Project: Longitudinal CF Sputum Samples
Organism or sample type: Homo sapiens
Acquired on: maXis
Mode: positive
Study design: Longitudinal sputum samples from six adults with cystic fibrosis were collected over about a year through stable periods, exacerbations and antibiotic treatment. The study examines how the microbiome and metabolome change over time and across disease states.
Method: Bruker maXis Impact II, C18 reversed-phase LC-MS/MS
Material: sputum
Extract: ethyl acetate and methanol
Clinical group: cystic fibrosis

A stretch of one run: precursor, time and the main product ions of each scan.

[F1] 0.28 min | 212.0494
**strong (>25%)** 143.9993,189.0333
**medium (5-25%)** 84.9586,125.9728,127.0318,167.0131,171.0182,176.9787,190.0418,190.9946

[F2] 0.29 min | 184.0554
**strong (>25%)** 97.9686,141.9588,159.9677,161.0370,184.0565
**medium (5-25%)** 113.9652,138.0231,141.9280,147.0467,163.0332

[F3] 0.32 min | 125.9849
**strong (>25%)** 84.9598
**medium (5-25%)** 85.0238,86.9179,109.0273,124.0330

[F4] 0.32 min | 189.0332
**strong (>25%)** 189.0341
**medium (5-25%)** 106.9939,121.9524,127.0325,145.0422,161.0084,161.0352,161.9966,170.9924,171.0247

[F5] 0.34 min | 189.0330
**strong (>25%)** 189.0329
**medium (5-25%)** 84.9574,127.0301,145.0468,161.0401,165.0423,170.0822,171.0187
**weak (<5%)** 104.9365,121.9607

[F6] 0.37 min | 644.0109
**strong (>25%)** 644.0113
**medium (5-25%)** 115.0405,136.0543,312.9003,315.9044,352.8951,361.8175,424.4850,478.8185,601.8525

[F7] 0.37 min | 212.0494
**strong (>25%)** 189.0330
**medium (5-25%)** 84.9568,111.0247,129.9774,143.9700,144.0000,145.0415,149.0600,189.0066,190.0404

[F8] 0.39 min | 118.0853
**strong (>25%)** 118.0843
**medium (5-25%)** 85.9434,101.0233

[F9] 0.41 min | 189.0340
**strong (>25%)** 189.0338
**medium (5-25%)** 125.9860,142.9650,145.0396,161.0372,161.9816,165.0323,170.9084,171.0232,184.9756

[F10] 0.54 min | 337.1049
**strong (>25%)** 337.1031
**medium (5-25%)** 117.9948,149.0602,211.9170,261.9165,290.8882,312.9341,319.2682,322.3949,333.2048

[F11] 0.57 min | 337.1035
**strong (>25%)** 337.1074
**medium (5-25%)** 106.9963,136.0753,216.9690,252.9791,261.0268,288.9306,305.0013,320.9086,333.3674

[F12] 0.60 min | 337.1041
**strong (>25%)** 337.1056
**medium (5-25%)** 120.0696,135.0009,191.0208,209.0980,215.8929,217.0352,332.2135,334.1688,335.2049

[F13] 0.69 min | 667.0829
**strong (>25%)** 622.0306
**medium (5-25%)** 160.9866,289.9442,455.9865,476.0013,531.3578,540.0076,565.7765,571.3080,623.0411

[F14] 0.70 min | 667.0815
**strong (>25%)** 622.0259
**medium (5-25%)** 224.9228,408.2747,475.9930,477.9906,498.8113,517.3992,581.8850,597.9556,623.0186

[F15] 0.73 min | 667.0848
**strong (>25%)** 622.0204
**medium (5-25%)** 247.9322,287.9406,309.9201,439.9244,477.9997,539.9992,621.9457,622.9654,623.0110

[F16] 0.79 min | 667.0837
**strong (>25%)** 622.0321
**medium (5-25%)** 281.8007,292.9190,353.9651,371.4556,389.9130,497.8781,540.0031,623.0342,624.0345

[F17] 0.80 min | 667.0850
**strong (>25%)** 622.0251
**medium (5-25%)** 185.9420,455.9825,465.0541,539.9888,623.0241
**weak (<5%)** 233.0100,476.0071,488.9272,628.3818

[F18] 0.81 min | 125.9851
**strong (>25%)** 84.9572
**medium (5-25%)** 108.0409,115.0265,120.9879,124.0181,125.9836
**weak (<5%)** 120.9685

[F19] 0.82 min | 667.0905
**strong (>25%)** 622.0350
**medium (5-25%)** 291.9464,327.9656,342.9009,391.9687,413.9831,457.8025,475.9820,623.0380,665.1649

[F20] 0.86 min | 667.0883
**strong (>25%)** 622.0262
**medium (5-25%)** 212.9015,622.9990,623.0409
**weak (<5%)** 337.0935,388.7554,393.1450,498.9053,540.0062,540.9658

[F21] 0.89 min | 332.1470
**strong (>25%)** 149.0569
**medium (5-25%)** 106.0356,150.0556,160.9252,204.0175,214.9389,223.0028,264.3143,290.0644,316.1300

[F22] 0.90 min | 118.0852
**strong (>25%)** 118.0877
**medium (5-25%)** 91.0506,99.0475
**weak (<5%)** 105.9265

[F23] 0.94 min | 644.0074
**strong (>25%)** 644.0152
**medium (5-25%)** 391.0530,457.0031,528.5247,602.0150,640.9998
**weak (<5%)** 463.8546,533.4411,538.8458,641.4606

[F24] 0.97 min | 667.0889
**strong (>25%)** 540.0136,622.0243
**medium (5-25%)** 292.9059,310.9235,352.9550,400.7925,421.4285,455.9969,619.8252,623.0338

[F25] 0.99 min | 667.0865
**strong (>25%)** 622.0270
**medium (5-25%)** 247.9431,283.9435,287.9426,289.9421,415.9744,462.4425,477.9862,544.5263,623.0301

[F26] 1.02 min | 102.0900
**strong (>25%)** 88.0247,97.0282,102.0904
**medium (5-25%)** 79.0053,91.0264
**weak (<5%)** 79.0826

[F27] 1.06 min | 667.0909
**strong (>25%)** 622.0276
**medium (5-25%)** 183.9626,350.8699,472.8366,477.9091,477.9969,504.8253,518.4905,562.8328,623.0333

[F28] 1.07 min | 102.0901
**strong (>25%)** 102.0901
**medium (5-25%)** 88.0206,97.0259
**weak (<5%)** 79.0177,85.0603

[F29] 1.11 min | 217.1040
**strong (>25%)** 217.1054
**medium (5-25%)** 103.0420,115.0338,136.9270,190.9648,192.9977,199.1155,211.0138,212.0155
**weak (<5%)** 174.9911

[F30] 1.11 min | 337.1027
**strong (>25%)** 337.1069
**medium (5-25%)** 133.0837,153.0006,208.9903,223.0439,244.8813,290.9499,322.8032,330.0737,334.0043

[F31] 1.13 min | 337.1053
**strong (>25%)** 337.1067
**medium (5-25%)** 147.9842,211.0917,211.9326,228.1130,230.8830,230.9844,289.9728,310.8918,331.2151

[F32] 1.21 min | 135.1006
**strong (>25%)** 135.0991
**medium (5-25%)** 89.0563,91.0783,116.9780,117.0843,121.0887

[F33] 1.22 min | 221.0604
**strong (>25%)** 221.0578
**medium (5-25%)** 164.0789,170.0670,178.9409,185.0815,186.0874,206.1424,210.9586
**weak (<5%)** 169.0630,173.0139

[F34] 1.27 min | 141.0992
**strong (>25%)** 114.0903,141.1017
**medium (5-25%)** 113.9612,115.0950,115.9720,129.0152
**weak (<5%)** 97.9685,97.9857,113.9444,126.9665

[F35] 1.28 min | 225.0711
**strong (>25%)** 225.0699
**medium (5-25%)** 159.0563,159.9668,161.0410
**weak (<5%)** 131.9777,161.9636,166.9913,184.0979,202.0188,219.0201

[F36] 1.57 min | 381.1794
**strong (>25%)** 233.0700,251.0795
**medium (5-25%)** 147.0324,205.0748,223.0875,252.0834,335.1786
**weak (<5%)** 206.0777,234.0737,381.1848

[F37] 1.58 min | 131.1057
**strong (>25%)** 131.1047
**medium (5-25%)** 86.0977,112.0470,120.0324

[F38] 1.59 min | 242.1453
**strong (>25%)** 168.0897
**medium (5-25%)** 92.8994,94.0643,150.0564,187.0693,205.0753,206.0796,223.0382,223.0806,224.1427

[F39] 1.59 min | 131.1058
**strong (>25%)** 113.9611,131.1064
**medium (5-25%)** 86.0955,89.0544,114.0571,121.0576
**weak (<5%)** 90.9470

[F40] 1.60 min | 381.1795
**strong (>25%)** 233.0705,251.0810
**medium (5-25%)** 147.0280,165.0403,205.0728,223.0819,234.0766,274.0954,335.1785,381.1774

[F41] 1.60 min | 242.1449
**strong (>25%)** 168.0904
**medium (5-25%)** 94.0610,121.0453,144.9912,147.0337,169.0926,183.1481,191.0251,221.0401,231.1156

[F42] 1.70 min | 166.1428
**strong (>25%)** 149.1183
**medium (5-25%)** 84.9610,117.0924,131.1038,162.0045,166.1438
**weak (<5%)** 124.0846,131.1664,138.9896,150.1175

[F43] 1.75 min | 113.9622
**strong (>25%)** 90.9448,99.0196,113.9623
**medium (5-25%)** 78.9959

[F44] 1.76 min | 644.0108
**strong (>25%)** 644.0057
**medium (5-25%)** 179.0229,195.0845,322.8747,337.1147,374.1276,393.9732,521.3832,550.2174,640.9974

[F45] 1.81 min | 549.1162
**strong (>25%)** 279.0912
**medium (5-25%)** 124.0855,156.0114,204.0430,280.0940
**weak (<5%)** 186.0329,281.0907

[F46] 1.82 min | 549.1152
**strong (>25%)** 279.0905
**medium (5-25%)** 124.0867,156.0098,204.0438,280.0931
**weak (<5%)** 186.0304,213.1129,281.0899

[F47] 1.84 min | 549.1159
**strong (>25%)** 279.0910
**medium (5-25%)** 124.0861,156.0104,204.0426,280.0955
**weak (<5%)** 186.0325,281.0878

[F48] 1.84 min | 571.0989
**strong (>25%)** 301.0723
**medium (5-25%)** 279.0882,293.0124,302.0775
**weak (<5%)** 204.0402,226.0213,294.0156,303.0725,311.0223,344.9963

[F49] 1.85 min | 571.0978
**strong (>25%)** 301.0731
**medium (5-25%)** 279.0898,293.0126,302.0761
**weak (<5%)** 204.0442,303.0675,345.0008,363.0097

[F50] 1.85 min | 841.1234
**strong (>25%)** 293.0141,301.0724
**medium (5-25%)** 279.0915,302.0741,563.0412,571.0954,605.0742
**weak (<5%)** 204.0449,295.0063,572.1055

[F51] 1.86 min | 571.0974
**strong (>25%)** 301.0733
**medium (5-25%)** 279.0901,293.0122,302.0735
**weak (<5%)** 280.0906,303.0723,344.9970,363.0089

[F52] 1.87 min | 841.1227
**strong (>25%)** 279.0916,293.0144,301.0731
**medium (5-25%)** 280.0937,302.0774,571.0996,597.0134,605.0718
**weak (<5%)** 204.0435,294.0130

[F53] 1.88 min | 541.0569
**strong (>25%)** 156.0104,271.0312
**medium (5-25%)** 272.0347,273.0281

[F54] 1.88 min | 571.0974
**strong (>25%)** 301.0724
**medium (5-25%)** 279.0908,293.0146,302.0752
**weak (<5%)** 204.0449,303.0727,344.9988

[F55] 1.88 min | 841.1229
**strong (>25%)** 293.0123,301.0727
**medium (5-25%)** 279.0902,302.0764,303.0686,571.0977,572.1006
**weak (<5%)** 294.0175,295.0066,363.0093

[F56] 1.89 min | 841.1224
**strong (>25%)** 293.0137,301.0726
**medium (5-25%)** 302.0780,571.0976
**weak (<5%)** 279.0931,294.0167,295.0097,303.0674,563.0334,572.1007

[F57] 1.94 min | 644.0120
**strong (>25%)** 644.0082
**medium (5-25%)** 232.1352,336.9533,426.7952,495.0282,532.8836,568.8741,574.5323,585.8574,602.0096

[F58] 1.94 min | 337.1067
**strong (>25%)** 337.1017
**medium (5-25%)** 102.9749,151.0959,201.9715,218.9285,256.9279,272.9960,319.0418,320.1508,335.1300

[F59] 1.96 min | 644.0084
**strong (>25%)** 644.0143
**medium (5-25%)** 136.0077,203.0509,230.9555,337.6989,464.9521,512.2711,566.9728,602.0181,641.2710

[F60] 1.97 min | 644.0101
**strong (>25%)** 644.0096
**medium (5-25%)** 331.0350,417.9321,508.9684,518.9037,595.2453,641.0106
**weak (<5%)** 412.8223,419.4420,619.8620
